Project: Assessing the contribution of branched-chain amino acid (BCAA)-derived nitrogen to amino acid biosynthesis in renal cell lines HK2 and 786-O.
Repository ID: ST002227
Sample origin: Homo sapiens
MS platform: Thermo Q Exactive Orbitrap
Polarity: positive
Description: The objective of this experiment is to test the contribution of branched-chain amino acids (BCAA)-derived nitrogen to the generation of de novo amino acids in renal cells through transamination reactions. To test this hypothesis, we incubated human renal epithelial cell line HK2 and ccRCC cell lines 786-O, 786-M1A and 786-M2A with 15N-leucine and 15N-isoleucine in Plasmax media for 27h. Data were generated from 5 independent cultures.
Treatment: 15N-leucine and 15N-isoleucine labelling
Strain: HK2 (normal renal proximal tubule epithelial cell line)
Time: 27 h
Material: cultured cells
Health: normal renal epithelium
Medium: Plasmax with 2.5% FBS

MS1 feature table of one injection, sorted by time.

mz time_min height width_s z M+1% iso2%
204.104 4.33 3.9e5 17 - - -
207.130 4.33 3.1e5 14 - - -
468.388 4.33 2.1e5 8 - - -
209.091 4.33 1.2e5 6 - - -
118.123 4.38 4.0e5 22 - - -
204.161 4.38 1.9e5 5 - - -
204.095 4.40 6.7e5 9 - - -
118.093 4.42 1.1e6 10 - - -
127.072 4.42 4.3e5 17 - - -
321.201 4.42 3.6e5 14 - - -
97.991 4.42 2.8e5 15 - - -
258.149 4.42 1.8e5 9 - - -
176.139 4.44 7.7e5 13 - - -
94.065 4.44 2.2e5 12 - - -
139.017 4.46 5.6e5 14 - - -
140.068 4.48 1.1e6 13 - - -
98.984 4.48 6.5e5 15 - - -
288.191 4.48 3.5e5 14 - - -
221.034 4.48 9.4e4 10 - - -
538.161 4.50 2.0e5 24 - - -
118.094 4.53 1.2e6 10 - - -
118.079 4.53 1.1e6 11 - - -
118.077 4.53 1.0e6 17 - - -
118.070 4.53 8.1e5 14 - - -
117.981 4.53 3.0e5 17 - - -
458.101 4.53 2.1e5 15 - - -
217.055 4.53 1.6e5 13 - - -
335.156 4.55 3.3e5 39 - - -
291.069 4.55 3.0e5 13 - - -
118.191 4.55 2.4e5 11 - - -
118.113 4.55 2.2e5 14 - - -
257.073 4.55 1.7e5 8 - - -
346.031 4.57 2.2e5 10 - - -
611.183 4.57 1.9e5 15 - - -
128.070 4.57 1.4e5 90 - - -
136.075 4.59 1.0e6 69 - - -
482.403 4.59 3.6e5 101 - - -
174.125 4.59 3.3e5 15 - - -
99.055 4.59 2.4e5 97 - - -
138.122 4.59 2.3e5 12 - - -
459.098 4.59 2.0e5 4 - - -
512.414 4.59 2.0e5 128 - - -
216.058 4.59 1.7e5 8 - - -
176.065 4.59 9.9e4 24 - - -
100.112 4.61 1.1e6 26 - - -
364.341 4.61 2.2e5 14 - - -
89.059 4.61 1.9e5 15 - - -
102.074 4.61 1.3e5 78 - - -
460.098 4.63 2.5e5 10 - - -
461.095 4.63 2.2e5 5 - - -
275.257 4.63 1.5e5 77 - - -
141.091 4.63 1.2e5 81 - - -
139.050 4.65 1.9e5 6 - - -
304.299 4.65 1.6e5 54 - - -
111.055 4.65 1.2e5 41 - - -
129.077 4.65 1.1e5 10 - - -
132.086 4.65 1.1e5 9 - - -
104.107 4.65 1.0e5 17 - - -
462.145 4.65 1.0e5 15 - - -
85.047 4.65 9.8e4 18 - - -
123.055 4.67 1.0e6 58 - - -
254.172 4.67 9.8e4 8 - - -
137.045 4.67 9.5e4 19 - - -
212.084 4.70 1.6e5 17 - - -
155.046 4.70 1.4e5 37 - - -
164.066 4.70 1.2e5 6 - - -
155.117 4.70 1.1e5 65 - - -
150.051 4.70 9.9e4 7 - - -
150.037 4.70 9.5e4 22 - - -
156.174 4.72 9.3e5 19 1 10 -
102.055 4.72 1.9e5 21 - - -
168.945 4.72 1.4e5 42 - - -
316.187 4.72 1.2e5 12 - - -
348.989 4.72 1.1e5 14 - - -
221.138 4.72 1.0e5 14 - - -
157.060 4.74 5.7e5 28 - - -
165.113 4.74 1.8e5 101 - - -
105.953 4.74 1.3e5 65 - - -
117.091 4.74 1.3e5 86 - - -
166.097 4.76 2.8e5 101 - - -
452.393 4.76 1.9e5 115 - - -
194.022 4.76 1.0e5 13 - - -
257.124 4.76 9.3e4 27 - - -
104.053 4.78 6.8e5 18 - - -
220.169 4.78 1.1e5 81 - - -
148.042 4.78 1.1e5 8 - - -
139.050 4.81 2.5e5 22 - - -
234.014 4.81 1.2e5 13 - - -
155.053 4.81 1.2e5 14 - - -
137.079 4.81 1.1e5 79 - - -
338.265 4.83 1.1e5 19 - - -
88.075 4.85 5.4e5 5 - - -
274.909 4.89 1.0e5 30 - - -
277.198 4.91 1.2e5 80 - - -
283.164 4.91 1.0e5 87 - - -
98.984 4.93 6.5e5 18 - - -
88.075 4.93 6.0e5 8 - - -
261.089 4.93 1.3e5 40 - - -
413.265 4.93 1.3e5 81 - - -
260.052 4.93 9.9e4 17 - - -
